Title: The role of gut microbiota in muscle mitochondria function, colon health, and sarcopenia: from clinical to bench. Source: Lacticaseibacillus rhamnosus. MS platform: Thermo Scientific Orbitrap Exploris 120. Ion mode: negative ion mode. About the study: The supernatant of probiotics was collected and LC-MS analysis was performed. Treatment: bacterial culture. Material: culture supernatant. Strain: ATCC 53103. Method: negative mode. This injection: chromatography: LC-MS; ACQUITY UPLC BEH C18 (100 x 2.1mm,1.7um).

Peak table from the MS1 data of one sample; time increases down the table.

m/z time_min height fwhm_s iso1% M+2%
313.1 3.86 2.4e5 3 - -
469.2 3.86 2.4e5 3 - -
459.2 3.86 2.3e5 5 - -
76.2 3.86 2.3e5 3 - -
354.1 3.86 2.3e5 5 - -
207.1 3.86 2.2e5 4 - -
576.2 3.86 2.1e5 3 - -
521.2 3.86 2.1e5 5 - -
311.1 3.86 2.0e5 3 - -
457.1 3.86 1.8e5 3 - -
462.2 3.86 1.8e5 3 - -
632.3 3.86 1.7e5 6 - -
501.2 3.86 1.6e5 5 - -
536.2 3.86 1.6e5 6 - -
544.3 3.86 1.6e5 4 - -
415.2 3.86 1.6e5 4 - -
235.0 3.86 1.5e5 5 - -
504.2 3.86 1.5e5 3 - -
199.1 3.86 1.4e5 4 - -
399.1 3.86 1.3e5 5 - -
532.2 3.86 1.3e5 5 - -
307.1 3.86 1.3e5 9 - -
861.9 3.86 1.2e5 3 - -
100.0 3.86 1.2e5 3 - -
96.0 3.86 1.1e5 9 - -
730.3 3.86 1.1e5 4 - -
606.3 3.86 1.0e5 3 - -
541.2 3.86 1.0e5 3 - -
579.2 3.86 1.0e5 4 - -
582.2 3.86 9.9e4 4 - -
551.2 3.86 9.1e4 8 - -
473.1 3.87 1.4e6 5 48 -
193.0 3.87 1.4e6 3 - -
433.2 3.87 1.2e6 3 - -
416.2 3.87 1.2e6 3 12 -
218.1 3.87 1.1e6 5 18 22
375.1 3.87 7.8e5 3 - -
405.2 3.87 5.4e5 3 - -
314.1 3.87 4.5e5 3 - -
464.2 3.87 4.4e5 3 - -
203.1 3.87 4.4e5 7 - -
320.1 3.87 4.0e5 3 - -
479.2 3.87 3.9e5 4 - -
814.9 3.87 3.5e5 3 38 -
213.1 3.87 3.2e5 4 - -
458.2 3.87 2.9e5 3 - -
815.4 3.87 2.8e5 5 - -
701.3 3.87 2.6e5 3 - -
353.1 3.87 2.4e5 3 - -
565.2 3.87 2.3e5 3 - -
645.3 3.87 2.1e5 4 - -
615.3 3.87 2.1e5 3 - -
500.2 3.87 1.7e5 5 - -
167.0 3.87 1.6e5 4 - -
522.2 3.87 1.6e5 5 - -
330.1 3.87 1.5e5 5 - -
539.2 3.87 1.2e5 5 - -
530.2 3.87 1.2e5 8 - -
381.1 3.87 1.1e5 5 - -
358.1 3.87 1.0e5 7 - -
343.1 3.87 1.0e5 5 - -
588.3 3.87 1.0e5 10 - -
127.0 3.87 8.5e4 8 - -
441.1 3.87 6.7e4 7 - -
726.3 3.87 6.2e4 7 - -
200.1 3.88 7.3e5 3 - -
229.0 3.88 7.1e5 3 - -
584.3 3.88 6.7e5 3 26 -
583.3 3.88 5.2e5 3 - -
301.1 3.88 4.5e5 4 - -
289.1 3.88 4.1e5 5 - -
236.0 3.88 3.8e5 8 - -
761.3 3.88 3.0e5 3 - -
401.1 3.88 2.2e5 8 - -
499.2 3.88 2.1e5 4 - -
711.3 3.88 9.8e4 6 - -
380.1 3.88 8.4e4 10 - -
284.3 3.88 8.2e4 19 - -
696.3 3.88 6.0e4 5 - -
237.0 3.89 1.3e6 5 - -
265.1 3.89 1.2e6 5 - -
392.1 3.89 4.3e5 3 - -
503.2 3.89 2.7e5 3 - -
225.1 3.89 2.6e5 5 - -
708.8 3.89 9.8e4 3 - -
1007.4 3.89 9.7e4 3 - -
514.2 3.89 9.2e4 5 - -
287.1 3.90 1.2e6 3 - -
291.0 3.90 8.5e5 3 - -
560.3 3.90 4.9e5 3 - -
798.4 3.90 4.6e5 3 42 -
247.1 3.90 3.5e5 5 - -
259.1 3.90 2.8e5 6 - -
587.3 3.90 2.2e5 4 - -
738.3 3.90 1.9e5 5 - -
548.2 3.90 1.8e5 5 - -
348.1 3.90 1.4e5 4 - -
786.4 3.90 7.3e4 4 - -
641.1 3.90 6.2e4 21 - -
352.1 3.90 5.0e4 8 - -
420.2 3.91 1.5e6 5 18 9
391.1 3.91 7.5e5 4 - -
795.4 3.91 3.9e5 4 37 -
460.2 3.91 3.6e5 7 - -
614.3 3.91 2.4e5 4 - -
523.3 3.91 1.8e5 5 - -
663.3 3.91 1.6e5 4 - -
680.3 3.91 1.6e5 6 - -
843.9 3.91 1.4e5 3 - -
378.1 3.91 1.2e5 4 - -
917.5 3.91 7.0e4 3 - -
728.8 3.91 6.0e4 3 - -
341.1 3.93 8.4e5 3 18 -
315.1 3.93 7.1e5 3 - -
331.2 3.93 5.6e5 3 - -
648.8 3.93 3.1e5 3 - -
675.3 3.93 2.9e5 3 - -
452.2 3.93 2.1e5 3 - -
410.1 3.93 2.0e5 3 - -
300.1 3.93 2.0e5 3 - -
843.4 3.93 1.5e5 4 - -
494.2 3.93 1.5e5 13 - -
350.1 3.93 1.3e5 5 - -
672.3 3.93 1.3e5 6 - -
395.1 3.93 1.3e5 3 - -
572.3 3.93 1.2e5 3 - -
518.2 3.93 1.1e5 7 - -
663.8 3.93 8.6e4 4 - -
907.9 3.93 7.4e4 6 - -
398.2 3.93 7.4e4 4 - -
720.3 3.93 4.1e4 4 - -
382.1 3.94 1.5e6 3 41 -
627.3 3.94 1.1e6 6 30 -
376.1 3.94 8.2e5 3 - -
629.8 3.94 7.3e5 3 - -
233.1 3.94 6.9e5 3 - -
648.3 3.94 4.8e5 3 - -
630.3 3.94 4.1e5 3 - -
646.3 3.94 3.9e5 3 41 -
432.7 3.94 3.8e5 3 - -
283.3 3.94 2.9e5 5 - -
742.3 3.94 2.6e5 3 35 -
879.4 3.94 1.9e5 3 - -
566.3 3.94 1.6e5 5 - -
866.4 3.94 1.6e5 4 - -
878.9 3.94 1.5e5 5 64 -
145.0 3.94 1.4e5 5 - -
322.6 3.94 1.4e5 3 - -
372.2 3.94 1.0e5 3 - -
148.0 3.94 9.5e4 11 - -
516.2 3.94 9.3e4 7 - -
575.2 3.94 8.8e4 8 - -
452.7 3.94 7.7e4 3 - -
869.9 3.94 7.1e4 4 - -
487.7 3.94 5.2e4 3 - -
322.1 3.94 3.0e4 4 - -
257.1 3.95 1.3e6 3 - -
406.2 3.95 6.1e5 7 23 -
600.3 3.95 5.9e5 3 29 -
398.7 3.95 1.8e5 5 - -
343.7 3.95 1.2e5 4 - -
822.9 3.95 1.1e5 4 - -
577.2 3.95 1.1e5 3 - -
370.7 3.95 1.0e5 3 - -
683.3 3.95 1.0e5 6 - -
782.4 3.95 7.1e4 4 - -
870.4 3.95 6.8e4 5 - -
137.0 3.95 5.5e4 14 - -
547.2 3.95 4.5e4 5 - -
606.3 3.95 3.4e4 3 - -
256.1 3.96 1.3e6 3 - -
650.8 3.96 1.0e6 3 - -
533.2 3.96 6.1e5 3 21 -
684.3 3.96 4.2e5 3 - -
540.2 3.96 3.5e5 4 20 -
229.0 3.96 3.1e5 3 - -
286.1 3.96 2.8e5 5 - -
438.6 3.96 2.8e5 3 - -
301.1 3.96 2.6e5 4 - -
566.8 3.96 1.7e5 3 - -
86.0 3.96 1.1e5 5 - -
594.3 3.96 1.1e5 5 - -
567.3 3.96 1.0e5 10 - -
355.1 3.96 9.5e4 9 - -
739.3 3.96 8.7e4 5 68 -
823.4 3.96 8.2e4 5 - -
602.8 3.96 7.6e4 3 - -
511.2 3.96 7.5e4 7 - -
895.9 3.96 7.3e4 3 - -
196.0 3.96 7.0e4 3 - -
1131.5 3.96 6.0e4 3 - -
604.3 3.96 6.0e4 5 - -
182.0 3.96 3.7e4 3 - -
587.3 3.97 4.7e5 3 23 22
658.3 3.97 4.6e5 3 27 -
658.8 3.97 3.3e5 3 - -
189.0 3.97 2.7e5 4 - -
200.1 3.97 2.7e5 7 - -
432.2 3.97 1.7e5 8 - -
597.3 3.97 1.7e5 3 - -
